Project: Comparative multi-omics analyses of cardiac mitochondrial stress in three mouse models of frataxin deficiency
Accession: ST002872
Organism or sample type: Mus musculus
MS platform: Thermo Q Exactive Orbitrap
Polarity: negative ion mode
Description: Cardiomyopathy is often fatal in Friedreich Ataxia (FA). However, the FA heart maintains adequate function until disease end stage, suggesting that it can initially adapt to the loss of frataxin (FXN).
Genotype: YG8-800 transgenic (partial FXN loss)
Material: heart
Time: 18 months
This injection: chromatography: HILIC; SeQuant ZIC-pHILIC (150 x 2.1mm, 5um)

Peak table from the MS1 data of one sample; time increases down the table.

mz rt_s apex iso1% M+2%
493.109 690 3.2e5 - -
497.094 690 1.3e5 - -
87.045 690 8.3e4 - -
537.072 690 6.7e4 - -
167.035 690 5.6e4 - -
388.099 690 5.3e4 - -
684.125 690 4.5e4 - -
165.030 690 4.4e4 - -
315.066 690 4.3e4 - -
101.036 690 4.2e4 - -
164.994 690 3.8e4 - -
130.999 690 3.8e4 - -
130.014 690 3.7e4 - -
146.475 690 3.5e4 - -
139.007 690 3.4e4 - -
331.055 692 1.5e5 15 -
317.057 692 1.4e5 - -
413.080 692 1.1e5 - -
196.001 692 7.0e4 - -
250.019 692 7.0e4 - -
343.091 692 6.9e4 - -
145.618 692 6.6e4 - -
211.001 692 5.7e4 - -
150.001 692 5.7e4 - -
506.098 692 5.0e4 - -
161.035 692 4.8e4 - -
166.051 692 4.5e4 - -
664.118 692 4.4e4 - -
138.031 692 4.1e4 - -
172.061 692 4.1e4 - -
228.049 693 2.8e5 - -
245.971 693 2.6e5 - -
122.025 693 2.3e5 - -
357.134 693 1.6e5 - -
183.971 693 1.5e5 - -
206.013 693 8.8e4 - -
201.981 693 7.7e4 - -
486.092 693 7.3e4 - -
464.110 693 6.6e4 - -
232.082 693 6.3e4 - -
353.037 693 5.5e4 - -
141.056 693 5.2e4 - -
169.087 693 5.2e4 - -
335.055 693 5.1e4 - -
230.067 693 4.1e4 - -
103.040 694 2.5e5 - -
650.214 694 2.2e5 38 -
204.033 694 1.8e5 18 -
124.004 694 1.5e5 - -
308.098 694 9.9e4 - -
359.044 694 7.8e4 - -
126.056 694 7.7e4 - -
516.094 694 7.6e4 - -
143.046 694 5.5e4 - -
202.072 694 5.4e4 - -
152.046 694 4.7e4 - -
134.025 694 4.6e4 - -
92.034 694 4.1e4 - -
345.214 694 3.8e4 - -
151.998 694 3.7e4 - -
146.001 695 2.8e5 - -
503.112 695 1.4e5 - -
152.002 695 1.2e5 - -
484.116 695 8.7e4 - -
166.018 695 6.6e4 - -
365.063 695 6.0e4 - -
126.003 695 5.4e4 - -
100.040 695 4.8e4 - -
397.988 695 4.1e4 - -
79.957 695 4.0e4 - -
197.028 695 3.6e4 - -
387.045 695 3.4e4 - -
320.011 696 1.7e5 - -
293.043 696 1.1e5 - -
218.010 696 5.2e4 - -
204.004 696 4.9e4 - -
302.055 697 1.3e5 - -
173.045 697 8.7e4 - -
220.028 697 5.1e4 - -
168.005 697 4.7e4 - -
555.064 697 3.2e4 - -
216.088 697 3.1e4 - -
185.045 697 3.0e4 - -
111.045 697 2.7e4 - -
137.010 697 2.6e4 - -
138.971 697 2.5e4 - -
634.153 699 9.5e4 - -
269.088 699 9.1e4 - -
337.077 699 8.1e4 - -
160.025 699 7.1e4 - -
258.038 699 5.3e4 - -
294.993 699 5.0e4 - -
99.045 699 4.6e4 - -
372.971 699 4.6e4 - -
682.128 699 4.1e4 - -
279.083 699 3.1e4 - -
89.007 699 2.4e4 - -
402.125 700 1.1e5 - -
323.047 700 9.6e4 - -
250.031 700 4.5e4 - -
434.124 700 3.3e4 - -
212.979 700 3.2e4 - -
177.032 700 3.0e4 - -
208.054 700 2.4e4 - -
547.121 701 2.7e5 24 -
132.024 701 2.2e5 - -
487.100 701 1.5e5 - -
788.089 701 1.3e5 29 -
98.967 701 5.4e4 - -
359.051 701 3.8e4 - -
456.085 701 3.6e4 - -
281.249 701 2.5e4 - -
155.010 701 2.4e4 - -
302.099 701 2.3e4 - -
252.055 702 2.5e5 - -
557.080 702 9.9e4 - -
483.078 702 4.6e4 - -
642.119 702 4.4e4 - -
267.072 704 3.0e5 12 -
131.989 704 1.5e5 - -
620.137 704 1.2e5 - -
170.046 704 1.1e5 - -
767.110 704 9.4e4 39 -
132.040 704 5.5e4 - -
287.037 704 4.0e4 - -
213.067 704 2.4e4 - -
251.052 705 1.8e5 - -
501.075 705 1.3e5 14 -
479.093 705 1.3e5 - -
154.012 705 1.0e5 - -
231.955 705 1.0e5 - -
309.031 705 1.0e5 - -
289.026 705 8.1e4 - -
343.118 705 7.4e4 - -
383.972 705 4.6e4 - -
331.013 705 4.3e4 - -
480.030 705 3.5e4 - -
213.017 705 3.2e4 - -
464.051 705 3.1e4 - -
297.076 705 3.1e4 - -
442.069 706 1.3e5 - -
265.068 706 1.0e5 - -
305.995 706 1.0e5 - -
421.024 706 8.3e4 - -
143.976 706 6.6e4 - -
303.023 706 6.2e4 - -
259.057 706 5.2e4 - -
115.921 706 5.1e4 - -
461.096 706 5.0e4 - -
326.906 706 4.0e4 - -
285.979 706 3.8e4 - -
440.051 706 3.7e4 - -
314.065 706 3.1e4 - -
251.989 706 2.9e4 - -
177.048 706 2.6e4 - -
179.997 706 2.5e4 - -
119.038 706 2.5e4 - -
244.023 707 2.1e5 - -
214.033 707 1.9e5 - -
636.199 707 1.7e5 24 -
134.000 707 9.0e4 - -
344.917 707 3.6e4 - -
166.014 707 3.4e4 - -
88.012 707 3.0e4 - -
429.058 707 2.7e4 - -
322.073 707 2.5e4 - -
214.021 707 2.5e4 - -
256.991 707 2.5e4 - -
201.040 707 2.5e4 - -
266.940 709 2.9e5 - -
111.020 709 2.5e5 - -
78.959 709 2.4e5 - -
266.005 709 2.0e5 - -
282.944 709 1.3e5 - -
222.978 709 1.3e5 - -
94.981 709 1.3e5 - -
253.050 709 1.2e5 - -
131.991 709 1.2e5 - -
458.048 709 9.2e4 - -
279.027 709 7.0e4 - -
134.894 709 5.5e4 - -
274.104 709 5.3e4 - -
320.056 709 4.7e4 - -
418.069 709 4.7e4 - -
100.961 709 4.0e4 - -
117.075 709 3.9e4 - -
119.039 709 3.6e4 - -
119.030 709 3.4e4 - -
271.105 709 3.4e4 - -
362.928 709 3.3e4 - -
189.962 709 3.2e4 - -
267.939 709 3.1e4 - -
124.991 709 2.9e4 - -
189.989 709 2.6e4 - -
210.910 710 1.3e5 - -
127.004 710 7.5e4 - -
217.083 710 7.2e4 - -
615.154 710 5.2e4 - -
168.030 710 4.1e4 - -
376.065 710 3.5e4 - -
